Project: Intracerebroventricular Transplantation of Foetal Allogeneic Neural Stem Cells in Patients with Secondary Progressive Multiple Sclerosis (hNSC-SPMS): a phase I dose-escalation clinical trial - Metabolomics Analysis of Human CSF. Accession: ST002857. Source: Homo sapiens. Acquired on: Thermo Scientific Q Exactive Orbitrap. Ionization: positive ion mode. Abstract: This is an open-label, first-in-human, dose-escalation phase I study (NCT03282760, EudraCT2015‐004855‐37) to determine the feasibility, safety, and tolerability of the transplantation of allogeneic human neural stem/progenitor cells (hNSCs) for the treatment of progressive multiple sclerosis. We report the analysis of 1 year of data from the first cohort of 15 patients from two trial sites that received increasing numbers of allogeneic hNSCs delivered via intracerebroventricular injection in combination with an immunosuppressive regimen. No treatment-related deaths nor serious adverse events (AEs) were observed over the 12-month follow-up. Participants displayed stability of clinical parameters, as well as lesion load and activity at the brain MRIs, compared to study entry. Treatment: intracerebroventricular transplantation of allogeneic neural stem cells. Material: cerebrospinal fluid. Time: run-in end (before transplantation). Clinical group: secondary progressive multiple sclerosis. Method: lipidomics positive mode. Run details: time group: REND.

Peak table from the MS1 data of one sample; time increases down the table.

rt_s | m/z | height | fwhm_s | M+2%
51 | 199.0754 | 2.8e4 | 36 | -
51 | 420.3314 | 2.4e4 | 21 | -
51 | 568.9989 | 2.3e4 | 30 | -
51 | 446.9806 | 2.1e4 | 22 | -
51 | 483.1537 | 2.0e4 | 23 | -
51 | 280.9542 | 2.0e4 | 19 | -
52 | 431.0038 | 5.5e4 | 34 | -
52 | 144.0324 | 3.4e4 | 58 | -
52 | 390.0170 | 3.1e4 | 34 | -
52 | 146.1175 | 2.8e4 | 39 | -
52 | 540.1472 | 2.8e4 | 19 | -
52 | 211.1440 | 2.6e4 | 37 | -
52 | 206.9890 | 2.3e4 | 10 | -
52 | 153.1022 | 2.1e4 | 23 | -
53 | 198.9889 | 5.8e4 | 44 | -
53 | 222.0551 | 4.8e4 | 64 | -
53 | 160.0454 | 4.7e4 | 59 | -
53 | 249.1849 | 3.4e4 | 8 | -
53 | 158.1176 | 2.9e4 | 39 | -
53 | 143.0357 | 2.8e4 | 53 | -
53 | 183.0979 | 2.7e4 | 39 | -
53 | 187.1441 | 2.3e4 | 37 | -
53 | 347.0048 | 2.2e4 | 17 | -
53 | 480.3277 | 2.1e4 | 13 | -
53 | 168.1131 | 2.0e4 | 13 | -
55 | 335.1253 | 5.9e4 | 46 | -
56 | 431.3154 | 3.4e4 | 7 | -
56 | 353.0696 | 3.4e4 | 13 | -
56 | 316.2249 | 1.6e4 | 10 | -
57 | 200.2009 | 4.7e4 | 5 | -
57 | 635.1484 | 1.6e4 | 14 | -
58 | 318.2404 | 6.7e4 | 12 | -
58 | 486.0949 | 5.7e4 | 7 | -
58 | 354.3113 | 3.0e4 | 12 | -
58 | 371.3158 | 2.4e4 | 37 | -
58 | 505.1986 | 2.3e4 | 13 | -
58 | 562.1290 | 1.7e4 | 7 | -
58 | 176.0231 | 1.5e4 | 14 | -
60 | 301.1410 | 1.7e5 | 8 | -
60 | 349.0005 | 7.0e4 | 51 | -
60 | 209.0810 | 3.7e4 | 14 | -
60 | 154.0974 | 2.7e4 | 41 | -
60 | 457.1985 | 2.1e4 | 13 | -
60 | 569.1923 | 1.9e4 | 31 | -
61 | 203.0932 | 3.2e4 | 28 | -
61 | 348.0391 | 2.5e4 | 21 | -
61 | 209.1283 | 1.6e4 | 17 | -
62 | 404.9931 | 7.0e4 | 31 | -
62 | 487.2803 | 2.4e4 | 9 | -
62 | 391.0124 | 2.1e4 | 19 | -
62 | 521.1837 | 2.0e4 | 12 | -
62 | 241.0493 | 1.6e4 | 10 | -
62 | 763.1797 | 1.5e4 | 10 | -
64 | 413.0730 | 1.7e5 | 12 | 15
64 | 158.0125 | 1.2e5 | 60 | -
64 | 429.0471 | 5.1e4 | 8 | -
64 | 381.1671 | 1.8e4 | 12 | -
64 | 172.0969 | 1.8e4 | 10 | -
64 | 424.2174 | 1.7e4 | 14 | -
64 | 237.1009 | 1.5e4 | 5 | -
65 | 487.0919 | 1.4e5 | 8 | 24
65 | 433.2522 | 1.2e5 | 7 | -
65 | 297.2037 | 1.1e5 | 7 | -
65 | 503.0657 | 6.3e4 | 7 | -
65 | 375.1988 | 5.8e4 | 8 | -
65 | 465.1099 | 4.0e4 | 5 | -
65 | 257.2111 | 3.0e4 | 5 | -
65 | 597.2001 | 2.6e4 | 39 | -
65 | 448.0995 | 2.6e4 | 9 | -
66 | 389.0154 | 8.0e4 | 55 | -
66 | 331.1880 | 5.8e4 | 6 | -
66 | 377.1957 | 2.7e4 | 32 | -
66 | 200.9966 | 2.6e4 | 32 | -
66 | 218.1067 | 2.2e4 | 34 | -
66 | 210.1202 | 2.2e4 | 16 | -
66 | 439.1874 | 2.2e4 | 12 | -
66 | 341.0680 | 2.0e4 | 5 | -
66 | 201.0972 | 2.0e4 | 21 | -
66 | 305.1095 | 1.9e4 | 14 | -
66 | 225.1961 | 1.9e4 | 14 | -
66 | 169.1335 | 1.7e4 | 17 | -
66 | 163.0754 | 1.7e4 | 8 | -
66 | 187.0828 | 1.7e4 | 18 | -
66 | 301.0443 | 1.5e4 | 14 | -
66 | 323.0399 | 1.4e4 | 9 | -
68 | 179.0763 | 5.8e4 | 58 | -
68 | 494.3240 | 4.7e4 | 5 | -
68 | 221.1174 | 3.9e4 | 8 | -
68 | 379.1305 | 2.5e4 | 18 | -
68 | 437.2725 | 2.3e4 | 17 | -
68 | 300.0240 | 2.2e4 | 17 | -
70 | 241.0858 | 1.5e5 | 76 | -
70 | 355.0465 | 1.5e5 | 15 | -
70 | 359.0562 | 7.8e4 | 18 | -
71 | 252.0348 | 2.7e5 | 6 | -
71 | 230.9806 | 2.7e5 | 7 | -
71 | 152.0236 | 2.4e5 | 5 | -
71 | 265.0892 | 2.3e5 | 7 | -
71 | 288.0782 | 1.3e5 | 9 | -
71 | 193.0886 | 1.3e5 | 5 | -
